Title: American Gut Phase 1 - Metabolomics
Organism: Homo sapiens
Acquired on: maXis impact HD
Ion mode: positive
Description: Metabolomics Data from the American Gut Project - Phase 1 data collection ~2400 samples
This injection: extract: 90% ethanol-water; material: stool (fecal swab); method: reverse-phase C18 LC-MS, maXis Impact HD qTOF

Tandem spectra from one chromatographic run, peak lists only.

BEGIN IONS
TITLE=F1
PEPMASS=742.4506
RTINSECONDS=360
742.4536 75
740.9503 12
740.4771 56
740.4064 13
739.9677 64
739.4711 23
739.4112 17
739.1270 14
715.4042 12
680.0754 14
651.1818 13
649.4501 23
644.4887 17
386.1791 14
385.1735 14
374.2766 12
373.2767 100
373.2336 16
177.1117 14
159.1147 12
133.0863 16
121.0655 11
END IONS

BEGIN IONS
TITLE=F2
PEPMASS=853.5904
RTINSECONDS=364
853.5867 100
852.0076 2
851.5239 2
851.0540 2
850.6453 5
850.5786 2
849.6398 5
849.5621 3
849.5024 2
838.2035 2
797.4268 1
794.4122 2
551.2398 1
511.2781 2
425.1671 1
384.2488 1
341.1717 1
177.1097 2
153.1304 1
131.0838 2
117.0884 2
87.0450 1
END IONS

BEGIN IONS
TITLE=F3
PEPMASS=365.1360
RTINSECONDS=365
365.1370 100
350.3064 6
348.2890 4
346.1704 6
329.2388 3
327.2349 6
306.2003 7
293.1724 6
276.0979 4
272.1749 4
271.1685 5
245.0901 3
243.0969 5
236.1667 3
213.1628 3
187.1484 3
161.0981 4
119.0861 3
END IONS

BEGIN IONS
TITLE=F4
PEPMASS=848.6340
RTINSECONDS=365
848.6338 100
846.4959 13
845.4813 21
779.5762 13
742.0729 11
661.3928 11
571.9765 15
503.2247 11
387.2394 10
365.7458 11
189.1157 13
177.1186 12
177.0970 10
163.1218 12
161.1206 14
144.0789 11
133.0925 25
131.0665 36
121.1018 10
117.0923 64
99.0787 10
87.0453 15
END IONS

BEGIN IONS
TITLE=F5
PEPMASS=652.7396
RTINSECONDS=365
651.0583 24
650.7234 21
495.2554 23
452.2310 28
451.2240 41
446.9850 25
407.2046 23
338.8631 22
309.1816 25
247.2052 23
221.1362 33
209.1195 21
199.1323 26
188.1061 22
177.1100 39
168.1056 20
133.0851 100
121.0678 43
102.0651 23
99.0794 20
89.0582 93
87.0426 29
END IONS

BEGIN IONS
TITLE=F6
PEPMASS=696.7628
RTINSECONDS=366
696.7597 100
695.1125 44
694.7809 15
693.4543 12
691.0903 12
689.4196 15
648.3622 12
495.2485 18
451.2327 22
291.2305 22
247.2119 20
221.1395 21
210.1175 31
199.1269 17
177.1101 35
144.0851 12
133.0845 83
121.0620 20
117.0914 12
113.0613 15
89.0581 31
85.1011 17
END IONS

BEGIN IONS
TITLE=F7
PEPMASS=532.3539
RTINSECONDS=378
532.3541 100
530.8244 6
530.3208 22
529.8214 52
529.3195 66
291.2314 3
247.2003 3
221.1388 4
199.1272 7
177.1121 10
165.0905 7
144.0770 3
133.0867 13
121.0638 9
117.0913 4
89.0588 15
87.0428 3
85.1007 3
80.0533 3
END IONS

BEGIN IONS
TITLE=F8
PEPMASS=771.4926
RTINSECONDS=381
771.4872 100
769.9809 1
769.4904 2
768.9830 1
768.5340 2
767.5421 2
750.5145 1
687.3900 1
685.3795 3
507.2834 1
419.2211 1
399.2675 1
398.2745 4
397.2714 12
396.2594 3
395.2549 8
331.1700 1
291.2335 1
248.2111 1
243.1238 1
133.0865 2
89.0583 1
END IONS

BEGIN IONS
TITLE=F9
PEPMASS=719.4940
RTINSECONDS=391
719.4879 100
717.4631 15
716.9569 15
716.5218 6
677.4444 6
663.3683 6
658.6632 4
643.3540 6
569.3245 4
516.9858 5
495.2409 5
291.2268 8
243.1533 8
216.1289 5
177.1121 6
171.1175 6
133.0986 5
121.0636 7
99.0762 4
89.0603 14
87.0432 10
85.0998 6
END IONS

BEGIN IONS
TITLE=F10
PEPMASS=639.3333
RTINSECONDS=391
639.3366 100
637.3550 34
637.1364 7
636.4420 7
636.0731 9
613.3467 8
580.3173 12
579.3112 31
577.3484 10
519.2926 34
461.3452 9
459.2707 10
407.2077 8
399.2474 11
398.2452 7
295.1787 11
291.2322 8
267.1813 7
258.2381 11
257.2220 10
177.1149 12
89.0556 9
END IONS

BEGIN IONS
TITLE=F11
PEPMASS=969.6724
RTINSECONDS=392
969.6732 100
967.4658 12
967.3707 3
966.7251 3
965.7124 6
965.5751 3
954.5156 2
918.0150 3
913.9040 2
907.4285 4
851.5953 3
607.3212 3
580.9743 3
551.2747 3
513.2842 3
498.3761 5
477.9858 4
313.2157 2
287.1880 4
270.2436 3
183.1166 2
96.0905 3
END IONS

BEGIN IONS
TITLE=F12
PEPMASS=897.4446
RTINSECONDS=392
897.4479 100
895.4641 41
894.5485 4
893.5040 4
893.4406 7
838.4677 4
838.4053 5
837.4153 8
836.4578 4
835.4391 5
778.4185 4
777.4007 7
743.8328 4
718.3806 5
717.3833 7
657.3608 6
597.3414 9
335.2763 4
243.1458 4
173.1314 5
157.1033 5
119.0842 4
END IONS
